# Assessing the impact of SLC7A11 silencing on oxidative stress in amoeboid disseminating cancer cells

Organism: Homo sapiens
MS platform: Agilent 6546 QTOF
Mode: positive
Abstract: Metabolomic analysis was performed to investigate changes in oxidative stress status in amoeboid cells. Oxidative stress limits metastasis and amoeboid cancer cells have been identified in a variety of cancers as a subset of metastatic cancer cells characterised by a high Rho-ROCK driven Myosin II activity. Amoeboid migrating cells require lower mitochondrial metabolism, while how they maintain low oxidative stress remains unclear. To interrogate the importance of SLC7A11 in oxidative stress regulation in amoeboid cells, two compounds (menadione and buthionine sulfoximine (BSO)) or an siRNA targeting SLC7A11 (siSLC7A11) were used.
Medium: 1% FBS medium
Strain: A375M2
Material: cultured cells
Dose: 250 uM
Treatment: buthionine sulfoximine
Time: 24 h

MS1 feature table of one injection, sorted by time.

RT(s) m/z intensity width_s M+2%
531 314.181 2.5e4 4 67
531 723.946 1.9e4 7 -
531 844.264 1.6e4 7 -
531 1013.719 7.6e3 7 -
531 1013.514 7.4e3 8 -
531 456.790 7.4e3 4 -
531 396.885 6.0e3 7 -
531 844.096 5.8e3 10 -
532 844.433 2.0e4 7 -
532 724.088 1.7e4 6 -
532 321.128 1.5e4 6 -
532 724.231 1.5e4 6 -
532 723.800 1.4e4 5 -
532 338.170 8.8e3 4 -
532 724.514 6.2e3 5 -
532 633.827 5.7e3 6 -
532 723.657 5.6e3 5 -
533 1013.116 1.1e4 8 -
533 1013.317 1.1e4 7 -
533 1012.916 8.4e3 7 -
533 229.153 7.3e3 4 -
534 1013.522 9.3e3 7 -
535 353.101 5.7e3 9 -
535 404.007 5.5e3 12 -
536 400.112 2.8e4 9 -
536 130.064 2.6e4 5 -
536 169.065 2.0e4 8 -
536 212.076 1.5e4 9 -
536 541.212 1.5e4 5 -
536 562.091 1.2e4 5 -
536 117.069 1.1e4 5 -
536 576.079 1.1e4 5 -
536 114.033 9.7e3 10 -
536 152.038 8.7e3 10 -
536 598.058 8.3e3 5 -
536 557.189 8.0e3 5 -
536 170.066 7.1e3 7 -
536 385.137 7.1e3 5 -
536 160.075 6.6e3 5 -
536 755.121 6.2e3 5 -
